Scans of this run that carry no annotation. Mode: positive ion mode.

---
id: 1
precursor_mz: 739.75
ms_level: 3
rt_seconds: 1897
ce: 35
MZ: [731.6136,730.7330,725.7802,722.7181,721.8806,716.7136,690.3130,683.6514,674.4072,671.2088,654.6981,330.2460]
i: [0.03,1.00,0.05,0.05,0.09,0.05,0.03,0.04,0.03,0.20,0.03,0.04]

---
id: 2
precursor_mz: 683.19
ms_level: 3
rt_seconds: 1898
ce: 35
MZ: [675.1324,674.2567,669.1333,666.0899,665.3649,618.2205,615.2593,614.5893,600.5839,598.6728,597.9764,330.3622,235.1635]
i: [0.03,1.00,0.10,0.09,0.08,0.04,0.02,0.20,0.03,0.02,0.03,0.02,0.03]

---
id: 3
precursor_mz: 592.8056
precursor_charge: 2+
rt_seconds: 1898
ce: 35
MZ: [1039.7004,1038.5658,938.5945,937.5590,828.5532,810.5481,809.4789,738.4910,692.5052,691.3871,673.5247,584.2060,576.2172,575.2961,520.1107,495.4848,494.4091,476.3057]
i: [0.09,0.21,0.10,0.22,0.06,0.08,0.13,0.09,0.25,1.00,0.10,0.71,0.13,0.19,0.11,0.22,0.95,0.07]

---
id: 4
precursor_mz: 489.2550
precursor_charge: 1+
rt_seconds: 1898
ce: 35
MZ: [471.0860,453.2136,342.0982,324.0957,297.1718,296.1386,247.0993,243.0377,229.1572,225.0606,215.1358,148.0494]
i: [0.32,0.07,0.83,0.59,0.05,0.13,1.00,0.28,0.03,0.04,0.04,0.19]

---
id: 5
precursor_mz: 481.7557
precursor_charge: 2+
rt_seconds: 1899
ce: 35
MZ: [816.3945,720.5430,719.4413,703.5104,702.4927,701.4191,667.5554,602.0705,601.2182,472.9593,464.0884,408.8695,399.8304,394.7600,245.1391,244.0729]
i: [0.03,0.27,1.00,0.02,0.08,0.04,0.02,0.03,0.10,0.06,0.03,0.06,0.03,0.03,0.02,0.37]

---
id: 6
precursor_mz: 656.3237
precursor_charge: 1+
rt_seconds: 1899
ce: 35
MZ: [639.4180,638.3904,621.4174,569.5047,524.3208,506.3355,496.4091,472.3977,455.3401,411.2532,393.2794,340.1730,227.0662]
i: [0.18,0.07,0.02,0.05,1.00,0.15,0.06,0.24,0.05,0.12,0.03,0.06,0.02]

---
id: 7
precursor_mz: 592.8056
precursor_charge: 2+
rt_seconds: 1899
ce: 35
MZ: [1039.6770,1038.6072,941.5798,938.6028,937.5873,828.4355,810.6213,809.5727,738.5581,692.3778,691.4185,673.3484,584.2082,575.8343,575.1485,519.8377,495.3527,494.3611]
i: [0.09,0.20,0.08,0.09,0.19,0.08,0.11,0.13,0.12,0.35,1.00,0.08,0.79,0.09,0.11,0.09,0.24,0.98]

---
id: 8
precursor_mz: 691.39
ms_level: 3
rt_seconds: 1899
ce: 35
MZ: [674.3341,673.3930,656.4008,655.2936,638.3129,545.3618,528.3705,527.2644,501.3372,457.0471,447.2613,444.3281,429.3012,427.1540,426.1560,359.2717,316.0710,245.0954]
i: [0.18,1.00,0.19,0.06,0.07,0.49,0.14,0.70,0.08,0.08,0.08,0.37,0.17,0.05,0.08,0.06,0.10,0.06]

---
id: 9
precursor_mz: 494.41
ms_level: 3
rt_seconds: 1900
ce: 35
MZ: [478.3223,477.2910,476.3613,466.5731,465.8783,459.4173,458.2309,433.3517,407.3046,381.3194,379.2943,363.2890,351.3259,339.4116,251.1308]
i: [0.05,0.35,1.00,0.16,0.03,0.04,0.03,0.03,0.12,0.16,0.12,0.09,0.03,0.06,0.03]

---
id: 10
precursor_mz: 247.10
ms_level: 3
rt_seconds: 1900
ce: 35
MZ: [229.0491,201.0109,147.9596]
i: [0.13,0.02,1.00]

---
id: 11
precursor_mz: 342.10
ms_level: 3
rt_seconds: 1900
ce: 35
MZ: [324.0600,313.9004,297.2048,296.1248,243.0123,229.0109]
i: [0.80,0.06,0.17,0.23,1.00,0.04]

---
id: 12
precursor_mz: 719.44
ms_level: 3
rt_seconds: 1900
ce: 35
MZ: [702.4091,701.4590,691.4805,684.5033,683.5403,674.4714,673.3753,606.4145,605.3647,587.3842,519.5171,518.4278,509.2798]
i: [1.00,0.59,0.22,0.07,0.06,0.06,0.03,0.02,0.03,0.06,0.03,0.03,0.02]

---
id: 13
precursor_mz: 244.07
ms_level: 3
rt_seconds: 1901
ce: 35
MZ: [227.1283,226.0635,199.1340,146.9510,130.0116,128.5376]
i: [0.94,0.06,0.03,1.00,0.17,0.02]

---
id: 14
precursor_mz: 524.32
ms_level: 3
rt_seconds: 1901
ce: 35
MZ: [506.3008,496.2903,494.4017,488.2012,480.4185,478.2693,476.2452,437.3531,427.3041,411.3424,409.3358,393.2721,340.2800,324.2505,312.2090,298.2339,227.0775,195.1113]
i: [1.00,0.15,0.08,0.03,0.03,0.03,0.02,0.12,0.07,0.11,0.09,0.13,0.16,0.17,0.03,0.04,0.05,0.03]

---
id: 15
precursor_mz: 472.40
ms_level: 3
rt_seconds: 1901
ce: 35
MZ: [455.2554,454.5972,437.2444,375.1438,357.8594,340.2363,246.1115,243.3465,227.0978,199.1199]
i: [0.71,0.11,0.03,0.03,0.02,1.00,0.46,0.05,0.47,0.04]

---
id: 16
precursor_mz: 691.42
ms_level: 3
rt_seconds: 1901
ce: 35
MZ: [674.4719,673.4111,656.5502,655.4418,545.4218,528.4321,527.3387,501.4422,484.3064,457.2864,447.2557,444.2319,439.2614,429.3267,426.7361,358.3319,341.1000,316.2247]
i: [0.17,1.00,0.08,0.07,0.66,0.13,0.74,0.09,0.05,0.07,0.13,0.50,0.04,0.12,0.07,0.04,0.03,0.06]

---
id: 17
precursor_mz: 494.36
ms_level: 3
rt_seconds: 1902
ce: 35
MZ: [477.3171,476.3788,466.5034,449.5572,433.3673,407.3054,381.3270,379.4061,363.2409,339.4118,322.3979]
i: [0.26,1.00,0.20,0.02,0.05,0.08,0.14,0.06,0.15,0.11,0.02]

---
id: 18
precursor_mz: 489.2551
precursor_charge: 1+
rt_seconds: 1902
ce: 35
MZ: [471.1767,453.1238,342.0809,324.0580,297.1861,296.0811,247.0771,242.9792,229.1548,224.9364,215.0404,147.9628]
i: [0.29,0.08,0.72,0.53,0.04,0.15,1.00,0.26,0.04,0.03,0.05,0.15]

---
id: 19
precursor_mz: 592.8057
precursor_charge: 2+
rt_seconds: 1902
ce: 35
MZ: [1039.7158,1038.5907,938.5822,937.5174,828.4611,809.5220,738.4948,692.5060,691.4002,673.5257,584.4913,583.8821,576.0499,575.3025,511.0384,495.3631,494.3471,476.4257]
i: [0.10,0.21,0.08,0.21,0.08,0.09,0.09,0.26,1.00,0.07,0.34,0.33,0.14,0.14,0.10,0.21,0.97,0.08]

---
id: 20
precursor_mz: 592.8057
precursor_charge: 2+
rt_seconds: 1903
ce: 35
MZ: [1039.6520,1038.6166,938.6409,937.5796,828.4509,810.4938,809.5540,738.4437,693.4576,692.4254,691.3963,584.9840,584.1774,575.5457,519.9895,495.4011,494.3500,476.4134]
i: [0.10,0.20,0.11,0.22,0.09,0.09,0.10,0.09,0.06,0.28,1.00,0.13,0.69,0.22,0.12,0.22,0.98,0.06]

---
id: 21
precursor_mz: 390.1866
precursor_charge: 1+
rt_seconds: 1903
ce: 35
MZ: [372.1113,354.1691,259.1178,241.0659,131.9919]
i: [1.00,0.07,0.07,0.05,0.08]

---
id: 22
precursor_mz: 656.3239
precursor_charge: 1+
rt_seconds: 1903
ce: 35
MZ: [639.4450,638.3936,621.3811,569.3741,524.3431,506.3469,496.3641,472.3603,455.4258,411.2804,393.2382,340.3455,324.2692]
i: [0.20,0.06,0.02,0.05,1.00,0.15,0.07,0.24,0.04,0.13,0.03,0.05,0.02]

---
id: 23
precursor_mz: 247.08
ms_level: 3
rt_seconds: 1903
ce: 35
MZ: [229.0419,201.1994,148.0619,130.0930]
i: [0.15,0.02,1.00,0.03]

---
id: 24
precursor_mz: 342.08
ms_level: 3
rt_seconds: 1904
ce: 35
MZ: [324.1575,314.0917,313.3629,297.1371,296.2792,295.5231,242.9814,225.0236]
i: [0.94,0.06,0.02,0.10,0.28,0.07,1.00,0.03]

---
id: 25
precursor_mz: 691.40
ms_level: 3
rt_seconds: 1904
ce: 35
MZ: [674.2184,673.4241,656.5653,655.4628,545.3561,527.3174,510.2841,500.7032,483.0762,457.2573,447.2919,444.3105,429.3349,426.3298,416.4025,412.4230,376.4070,358.3404]
i: [0.10,1.00,0.15,0.09,0.58,0.76,0.06,0.06,0.07,0.11,0.10,0.51,0.17,0.10,0.08,0.08,0.07,0.09]

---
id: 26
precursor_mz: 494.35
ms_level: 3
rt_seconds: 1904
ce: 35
MZ: [478.3245,477.4176,476.3855,466.3708,459.3138,458.4626,449.3536,407.3959,381.1981,379.4417,363.3068,351.3182,339.3919,322.2879,251.1013]
i: [0.02,0.26,1.00,0.19,0.09,0.02,0.04,0.12,0.14,0.08,0.16,0.02,0.24,0.03,0.04]

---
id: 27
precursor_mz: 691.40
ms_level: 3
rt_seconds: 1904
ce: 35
MZ: [674.4686,673.4055,656.4828,655.3460,545.3811,528.2795,527.3106,510.3470,501.4846,457.2337,447.3471,444.3097,429.3551,426.3751,412.3459,399.2579,376.3658,316.1912]
i: [0.25,1.00,0.09,0.08,0.42,0.10,0.64,0.08,0.06,0.07,0.12,0.49,0.14,0.07,0.06,0.05,0.04,0.08]

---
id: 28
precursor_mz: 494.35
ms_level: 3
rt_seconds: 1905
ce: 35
MZ: [478.4699,477.2707,476.3867,466.4393,459.4348,458.4402,449.4602,433.3795,407.4490,397.2363,381.3250,379.2664,367.2458,363.2795,339.3372,322.2663,251.1166]
i: [0.02,0.36,1.00,0.25,0.03,0.03,0.03,0.07,0.09,0.04,0.14,0.08,0.02,0.11,0.16,0.02,0.05]

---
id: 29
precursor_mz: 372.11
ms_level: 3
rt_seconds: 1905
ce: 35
MZ: [354.1630,325.7706,241.1016,131.9616]
i: [0.87,0.06,0.44,1.00]

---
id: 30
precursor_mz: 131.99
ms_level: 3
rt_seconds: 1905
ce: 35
MZ: [86.0184]
i: [1.00]

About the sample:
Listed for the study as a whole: food metagenome, blank sample
Instrument: LTQ-FT (Thermo Fisher Scientific)
This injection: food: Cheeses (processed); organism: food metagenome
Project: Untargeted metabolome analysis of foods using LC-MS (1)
